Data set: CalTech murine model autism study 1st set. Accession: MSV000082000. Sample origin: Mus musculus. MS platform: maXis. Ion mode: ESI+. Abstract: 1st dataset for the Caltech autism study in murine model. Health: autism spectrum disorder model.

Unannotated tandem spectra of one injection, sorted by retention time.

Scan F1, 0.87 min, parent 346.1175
m/z (Th)	height
79.0236	31
84.0809	40
119.0350	34
128.9052	29
136.0611	1000
137.0650	65
144.0703	33
150.0659	34
163.0788	57
164.0767	39
172.9520	59
173.0733	45
192.0144	29
210.9371	29
217.0768	34
220.1074	43
223.2207	56
224.9812	31
228.0844	40
248.8591	40
268.1013	726
269.0367	37
269.1091	98
270.1132	37
270.9608	62
273.9186	71
287.9988	33
299.1320	36
308.1661	31
322.0046	39
322.2253	31
326.8671	43
329.1958	37
337.6877	42
338.1869	50
339.2003	31

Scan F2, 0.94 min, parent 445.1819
m/z (Th)	height
115.0465	55
132.0810	57
137.0434	1000
138.0451	55
160.0446	40
160.0744	571
161.0776	92
177.1080	51
178.1111	42
192.9977	37
228.9381	35
232.0975	48
242.0005	48
251.0760	29
268.8523	24
269.0883	237
270.0898	110
271.1895	26
274.9212	31
294.0714	73
349.8927	31
350.9895	48
351.0206	46
359.1259	33
368.0479	48
369.2036	35
375.2364	66
397.2130	48
411.4895	44
426.2346	35
442.1607	42
443.2675	44
443.4919	31

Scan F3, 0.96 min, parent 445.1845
m/z (Th)	height
137.0459	1000
137.0815	33
160.0748	798
161.0788	164
166.0812	36
177.1041	216
185.0922	49
187.0033	52
192.9806	71
205.0499	112
209.0724	66
211.0127	139
220.9214	49
236.9523	33
245.1033	52
267.0149	96
268.1022	63
269.0868	240
270.0928	104
271.0836	49
271.9843	36
310.3745	46
314.1069	38
323.2177	44
329.2057	46
331.1957	82
339.2211	44
343.1559	98
343.1991	87
347.9810	57
365.1440	115
369.1580	57
372.8542	36
373.2348	49
398.8771	46
415.0774	63

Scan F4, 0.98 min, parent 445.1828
m/z (Th)	height
96.8586	32
118.0881	35
119.0178	30
130.0475	44
132.0797	62
137.0450	1000
138.0558	30
139.0526	34
139.1293	29
139.9976	46
147.1114	30
160.0764	467
161.0830	91
168.0607	32
177.1046	303
178.1066	40
204.0873	42
221.9684	62
236.9701	32
269.0861	430
279.1587	27
290.9839	29
305.1248	32
315.0328	54
322.9339	29
322.9911	32
330.9465	27
395.0443	57
399.1552	27
400.0183	29
404.0366	39
411.1804	44
420.9895	51
431.4766	51
441.2938	39
443.2260	27

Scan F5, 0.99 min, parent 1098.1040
m/z (Th)	height
160.0752	1000
161.0784	139
162.0799	14
177.0435	11
177.1014	784
178.1045	84
922.0234	26

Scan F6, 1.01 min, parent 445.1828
m/z (Th)	height
120.0362	42
136.0643	26
137.0450	1000
138.0530	36
142.0596	41
160.0511	22
160.0744	168
160.1572	26
161.0787	20
168.0502	25
177.1015	178
178.1036	31
181.0066	26
240.1409	30
246.0274	27
252.0393	20
269.0856	108
270.0919	22
283.0235	27
298.1660	22
308.8633	23
338.2155	21
339.2209	14
351.0476	40
356.1893	21
357.2324	26
365.1971	30
371.0376	27
373.2261	17
400.2241	25
414.7042	14
443.1635	30

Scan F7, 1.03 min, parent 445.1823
m/z (Th)	height
115.0506	31
116.0674	21
124.1204	24
130.0891	68
131.0513	41
136.0594	36
137.0168	73
137.0453	1000
138.0484	121
144.0712	30
160.0239	68
160.0763	519
161.0774	99
162.0790	23
166.0880	31
177.1004	243
178.1056	74
193.0043	37
222.9626	21
256.9386	23
269.0859	204
271.0983	45
311.0994	24
313.0079	33
329.0400	22
332.2168	26
371.0462	22
378.8430	27
386.0580	41
390.0769	28
397.2486	28
398.8684	23
401.1848	22
420.9296	23
443.0461	23
445.1808	55

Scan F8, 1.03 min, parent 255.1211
m/z (Th)	height
84.0811	80
97.0492	49
115.8521	37
117.0599	47
137.9945	37
142.0706	52
160.0510	91
160.0749	1000
161.0505	26
161.0779	151
175.1186	34
177.1024	270
178.0993	55
198.9943	50
204.1149	54
218.0401	47
220.9228	26
236.9479	41

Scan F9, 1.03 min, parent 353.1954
m/z (Th)	height
84.0794	64
115.0530	60
134.0689	67
137.0081	53
141.0557	114
143.0737	60
159.0676	60
160.0740	1000
160.2025	94
166.0980	90
172.0714	80
175.0887	80
177.1019	401
178.0853	70
178.1049	70
186.0024	124
188.1063	104
192.9950	77
208.9074	84
209.0911	104
209.9946	97
222.0540	70
223.9724	84
237.0447	60
237.1198	53
238.8364	107
239.0094	97
254.0615	67
271.1451	107
277.2131	60
278.9052	74
292.0765	84
316.1001	174
324.0541	64
351.1023	84
351.1877	70

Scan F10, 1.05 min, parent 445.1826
m/z (Th)	height
115.0364	29
120.0777	36
121.1011	30
126.0595	40
132.0453	19
136.0685	36
137.0452	1000
138.0510	22
160.0522	49
160.0747	395
161.0791	86
166.0913	43
174.9954	25
177.1012	145
178.0948	24
179.1021	27
193.0041	49
209.0732	19
211.0118	25
214.8842	37
221.9982	19
238.9358	29
269.0853	201
270.0865	23
271.0850	25
283.1371	22
324.1953	26
329.0621	21
348.2299	19
358.0286	28
366.0668	22
375.2311	23
415.0761	19
417.0119	36
428.2278	19
429.1195	21

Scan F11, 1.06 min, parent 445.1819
m/z (Th)	height
115.0582	70
116.9697	29
119.0393	28
127.0454	29
128.0460	28
132.0837	46
137.0164	58
137.0449	1000
137.1190	35
138.0491	90
159.0358	44
160.0745	459
166.0913	46
177.0985	285
179.1114	38
193.0048	40
223.9886	26
231.0956	24
254.9827	28
256.1390	35
269.0872	378
270.0862	29
271.0906	31
324.0493	41
331.0017	34
331.2131	43
331.2319	50
344.0508	46
363.2582	25
366.8381	29
370.8756	33
387.8746	29
397.2462	34
401.1572	26
443.2984	45
445.1778	44

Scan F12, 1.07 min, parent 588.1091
m/z (Th)	height
136.0620	1000
137.0419	77
152.0601	159
170.9566	73
205.9801	103
210.0869	82
232.0853	94
276.1024	94
282.0058	90
286.8284	159
306.0770	189
330.0595	64
349.0637	82
390.2315	64
428.0359	210
429.0402	77
444.0893	116
457.0693	86
500.5484	124
502.0376	69
509.9515	52
510.9171	60
524.0701	129
526.4531	73
528.0009	69
539.0869	116
547.1275	82
551.1100	69
569.2761	99
578.8129	107
585.2601	60
585.3041	103
586.0378	107
588.1130	700
